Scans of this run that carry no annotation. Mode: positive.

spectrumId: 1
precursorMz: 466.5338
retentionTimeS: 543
84.0424(8)
109.1216(8)
179.0732(9)
184.0712(10)
199.0553(9)
324.2767(8)
368.3396(9)
389.0445(8)
409.1608(9)
466.5356(100)
//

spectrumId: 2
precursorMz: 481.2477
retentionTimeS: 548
89.0574(9)
116.0560(12)
123.0495(11)
209.2011(9)
275.0770(12)
275.1325(10)
293.1965(12)
425.1868(13)
466.3118(10)
481.2484(100)
//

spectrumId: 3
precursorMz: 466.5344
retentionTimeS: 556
85.1047(8)
123.1184(7)
139.0719(6)
184.0746(6)
201.0439(6)
242.2847(13)
376.1754(6)
438.0785(6)
463.8597(8)
466.5349(100)
//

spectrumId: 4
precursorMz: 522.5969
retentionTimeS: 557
205.1215(12)
237.1095(12)
270.2759(13)
270.3151(11)
284.2963(12)
399.2304(9)
479.2596(9)
481.2473(9)
520.5869(13)
522.6001(100)
//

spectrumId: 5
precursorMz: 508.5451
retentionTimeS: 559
85.1013(11)
184.0767(9)
331.6840(11)
337.3264(9)
348.9655(9)
367.3333(9)
381.2970(9)
397.8610(9)
465.3375(9)
508.5497(100)
//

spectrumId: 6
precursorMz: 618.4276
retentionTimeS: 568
87.0448(98)
175.1328(100)
180.0056(55)
264.2770(51)
279.2745(43)
328.7908(56)
361.7357(51)
477.9984(41)
531.3265(44)
615.5842(52)
//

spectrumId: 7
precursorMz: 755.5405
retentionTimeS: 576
117.0912(7)
175.1348(6)
184.0748(100)
186.1225(9)
233.1716(8)
273.1848(8)
291.2119(5)
615.5681(5)
693.4361(5)
697.4844(7)
//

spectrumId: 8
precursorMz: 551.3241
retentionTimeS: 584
170.8724(6)
190.9053(6)
226.0505(6)
264.2690(19)
280.2547(7)
282.2789(8)
283.2610(7)
436.2697(6)
549.5038(8)
551.3229(100)
//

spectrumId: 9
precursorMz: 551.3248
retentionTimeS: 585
181.8902(7)
252.2749(8)
264.2687(25)
280.2678(6)
282.2825(6)
299.3096(8)
322.2126(7)
446.7739(6)
533.3337(6)
551.3257(100)
//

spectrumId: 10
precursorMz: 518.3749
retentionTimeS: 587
240.1646(10)
305.1263(22)
361.1932(100)
362.1918(44)
405.3418(10)
417.2535(33)
418.2529(16)
473.3124(13)
515.3548(12)
515.4186(11)
//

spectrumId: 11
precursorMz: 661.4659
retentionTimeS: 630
107.9663(16)
125.0734(16)
199.2176(15)
211.1353(16)
282.2792(16)
405.2212(22)
489.3498(19)
490.3685(19)
495.2663(18)
661.4675(100)
//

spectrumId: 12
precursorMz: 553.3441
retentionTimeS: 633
252.0517(13)
264.2706(13)
264.2932(14)
297.2851(13)
441.2091(28)
497.2774(100)
498.2759(19)
499.2819(15)
550.6288(66)
551.6253(29)
//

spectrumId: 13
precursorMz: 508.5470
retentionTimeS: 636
248.1656(19)
254.2841(22)
256.2278(24)
256.2640(23)
256.2935(18)
274.2706(21)
284.2940(22)
362.3441(18)
450.2140(22)
508.5541(100)
//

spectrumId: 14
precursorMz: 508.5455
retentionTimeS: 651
134.0865(23)
181.1299(25)
193.2388(23)
256.2642(100)
298.2895(25)
319.2689(22)
329.1761(22)
440.0439(24)
506.3341(24)
506.5287(40)
//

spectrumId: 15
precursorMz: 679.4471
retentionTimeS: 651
493.2467(32)
495.2613(30)
496.2668(18)
549.3071(78)
551.3251(18)
605.3766(100)
606.3852(18)
661.4365(54)
662.4398(40)
677.4155(36)
//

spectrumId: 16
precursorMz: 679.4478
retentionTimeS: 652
439.2041(20)
495.2572(26)
507.2649(20)
549.3117(61)
550.3163(24)
605.3776(48)
606.3801(20)
607.3708(18)
661.4366(37)
677.4097(100)
//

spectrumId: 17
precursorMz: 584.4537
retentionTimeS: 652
97.0672(45)
124.1145(96)
215.1453(44)
242.1406(59)
282.2809(45)
299.1897(39)
307.3139(39)
311.2936(100)
313.2994(68)
357.1562(38)
//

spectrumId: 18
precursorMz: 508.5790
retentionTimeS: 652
133.0898(13)
147.1200(13)
252.2595(14)
256.2658(24)
268.7744(17)
284.2998(14)
297.2948(21)
474.2385(13)
489.3565(13)
508.5745(100)
//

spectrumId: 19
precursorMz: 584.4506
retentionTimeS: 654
109.1008(100)
124.1128(58)
170.1250(62)
254.2905(50)
274.1648(92)
276.1701(53)
282.2782(79)
311.2966(89)
579.6879(62)
582.3605(92)
//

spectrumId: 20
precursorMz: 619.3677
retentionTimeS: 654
264.2752(50)
274.2245(25)
326.7103(27)
440.2608(28)
455.9818(37)
531.3462(25)
558.0172(68)
573.3552(28)
575.3599(24)
619.3688(100)
//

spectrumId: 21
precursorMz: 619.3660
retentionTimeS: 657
131.0294(22)
264.2689(17)
335.2531(19)
477.9810(20)
558.0175(19)
573.3542(19)
601.5293(17)
601.6951(17)
617.5778(18)
619.3666(100)
//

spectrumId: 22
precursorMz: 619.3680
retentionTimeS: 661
252.2948(28)
284.2965(28)
337.1261(36)
373.9660(29)
393.9730(50)
497.2674(32)
573.3649(32)
616.5739(36)
616.5891(42)
619.3712(100)
//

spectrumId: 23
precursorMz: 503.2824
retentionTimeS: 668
170.9609(12)
183.0639(13)
220.1482(13)
399.2420(23)
411.2785(13)
457.2789(16)
458.2750(21)
500.5406(14)
501.3416(31)
503.2802(100)
//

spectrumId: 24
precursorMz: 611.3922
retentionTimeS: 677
157.0795(16)
161.0128(17)
229.1337(17)
299.3036(18)
319.2126(19)
412.3238(16)
575.5372(16)
588.8853(19)
609.3381(100)
609.4143(16)
//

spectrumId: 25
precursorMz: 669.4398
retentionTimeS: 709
109.0968(11)
157.1044(11)
222.1260(13)
264.1573(11)
264.2671(12)
265.2828(10)
371.2489(11)
425.8456(13)
667.4240(11)
669.4406(100)
//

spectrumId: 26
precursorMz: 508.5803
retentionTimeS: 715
240.2697(10)
248.1638(31)
249.2036(10)
250.1050(10)
256.2627(12)
271.3162(12)
277.1327(10)
283.1714(9)
469.3773(14)
508.5824(100)
//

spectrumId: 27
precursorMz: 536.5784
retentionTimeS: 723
264.2648(22)
264.2899(15)
282.2808(100)
283.2821(19)
284.3022(17)
299.3077(23)
319.7990(16)
344.9633(15)
501.2042(17)
536.5820(73)
//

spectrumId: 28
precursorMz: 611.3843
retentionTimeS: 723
87.0436(16)
117.0927(13)
212.1646(18)
307.3109(14)
327.3363(13)
382.9995(13)
608.4207(17)
609.3397(100)
609.6142(13)
611.3923(13)
//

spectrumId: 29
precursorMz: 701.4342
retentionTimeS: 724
124.9980(11)
157.1199(11)
169.8951(11)
183.0674(10)
184.0744(100)
242.2960(9)
243.2871(12)
633.9773(9)
698.9460(16)
701.4345(15)
//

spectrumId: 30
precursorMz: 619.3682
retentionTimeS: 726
100.0752(21)
264.2729(21)
321.9041(19)
344.2337(20)
423.1032(25)
482.4051(22)
541.0032(19)
573.3549(28)
616.5914(20)
619.3709(100)
//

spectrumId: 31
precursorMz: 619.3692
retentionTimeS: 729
206.8854(15)
264.2714(25)
298.3013(13)
331.9715(13)
433.3913(13)
452.2852(13)
499.1874(14)
525.3566(15)
540.0164(17)
619.3677(100)
//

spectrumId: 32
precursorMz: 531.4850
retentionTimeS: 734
106.9687(9)
156.1838(10)
162.9962(11)
185.0651(11)
268.2997(11)
296.1924(10)
409.2535(10)
528.5519(13)
529.5644(22)
531.4873(100)
//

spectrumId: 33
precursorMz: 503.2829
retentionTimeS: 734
200.9549(14)
315.1059(14)
339.0848(18)
355.2559(14)
368.1835(14)
457.2832(27)
458.2807(15)
500.3619(17)
501.3532(21)
503.2831(100)
//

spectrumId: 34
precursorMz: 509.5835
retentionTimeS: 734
191.0292(21)
253.2647(25)
254.2454(40)
271.2767(28)
282.2778(100)
282.3221(24)
283.3099(20)
299.3138(28)
492.5448(36)
509.5793(76)
//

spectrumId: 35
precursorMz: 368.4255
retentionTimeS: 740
147.1154(8)
162.1371(7)
184.8030(11)
200.1612(8)
232.1435(12)
324.3277(22)
325.3397(7)
338.3387(10)
363.7005(7)
368.4290(100)
//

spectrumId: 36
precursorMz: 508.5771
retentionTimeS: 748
88.0750(12)
200.8615(10)
247.1517(10)
256.2657(11)
272.2821(12)
284.2941(11)
305.8029(10)
352.8150(11)
505.2694(20)
508.5734(100)
//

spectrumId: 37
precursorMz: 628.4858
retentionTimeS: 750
83.0792(15)
175.1285(14)
194.1125(16)
284.1879(13)
443.3347(14)
560.4996(100)
561.5020(47)
562.3728(12)
571.0562(13)
625.3684(13)
//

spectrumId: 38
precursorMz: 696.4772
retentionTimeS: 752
87.0561(16)
160.0761(17)
173.1229(19)
175.1374(17)
198.8685(19)
533.3363(16)
560.5018(100)
561.5104(61)
578.5056(16)
649.4149(16)
//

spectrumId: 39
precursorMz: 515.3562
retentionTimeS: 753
184.8904(15)
215.0646(16)
252.2637(17)
256.2630(29)
283.2631(18)
412.2644(15)
469.3209(23)
512.5053(21)
513.5000(13)
515.3578(100)
//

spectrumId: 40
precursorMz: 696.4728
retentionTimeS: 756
145.0851(12)
160.0355(13)
263.1825(14)
539.5875(20)
560.5010(100)
560.6227(29)
561.5023(38)
651.5327(13)
693.4628(15)
694.4680(15)
//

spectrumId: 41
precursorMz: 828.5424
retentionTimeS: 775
84.9981(9)
117.0923(7)
124.0864(16)
164.0914(9)
165.1136(16)
166.0973(100)
167.0987(14)
618.6217(8)
630.6127(12)
649.6382(11)
//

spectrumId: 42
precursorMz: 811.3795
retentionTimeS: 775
46.9301(15)
147.0908(15)
150.1052(15)
151.1301(14)
184.0699(38)
682.9374(13)
685.4326(100)
686.4402(53)
686.5047(15)
687.4370(15)
//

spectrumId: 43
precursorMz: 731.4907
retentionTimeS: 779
184.0747(15)
194.1268(7)
607.3833(10)
617.5082(6)
685.4340(16)
686.4395(77)
687.4410(100)
688.4434(22)
689.4365(11)
690.4263(6)
//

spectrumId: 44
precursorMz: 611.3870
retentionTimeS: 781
87.0410(19)
146.0852(16)
157.1292(15)
203.1277(15)
217.9477(19)
336.9249(21)
355.0737(17)
385.9066(24)
397.2744(14)
609.3391(100)
//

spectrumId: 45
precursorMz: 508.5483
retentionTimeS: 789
163.1460(10)
216.9248(9)
230.1367(8)
256.2660(19)
258.2844(9)
280.9977(8)
284.2967(7)
492.5576(14)
506.5239(8)
508.5421(100)
//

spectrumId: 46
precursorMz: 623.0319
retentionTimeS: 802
187.9781(18)
393.9772(21)
413.9639(16)
477.9910(43)
540.0088(42)
540.0721(16)
558.0107(20)
621.0829(18)
621.4149(19)
623.0346(100)
//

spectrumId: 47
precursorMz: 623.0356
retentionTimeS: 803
271.9518(29)
271.9911(26)
288.3056(25)
289.9603(30)
351.9578(48)
415.9774(28)
477.9866(75)
540.0029(56)
558.0108(42)
623.0325(100)
//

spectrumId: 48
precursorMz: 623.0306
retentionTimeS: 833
331.9496(46)
333.9568(23)
455.9931(23)
457.9773(24)
476.0091(27)
477.9869(49)
540.0031(83)
541.0068(31)
558.0206(55)
623.0322(100)
//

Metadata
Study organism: Homo sapiens
Mass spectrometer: maXis
Preparation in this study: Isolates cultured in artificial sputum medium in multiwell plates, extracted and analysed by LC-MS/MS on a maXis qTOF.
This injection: material: culture; medium: artificial sputum medium
Study: CF Strains ASM Media
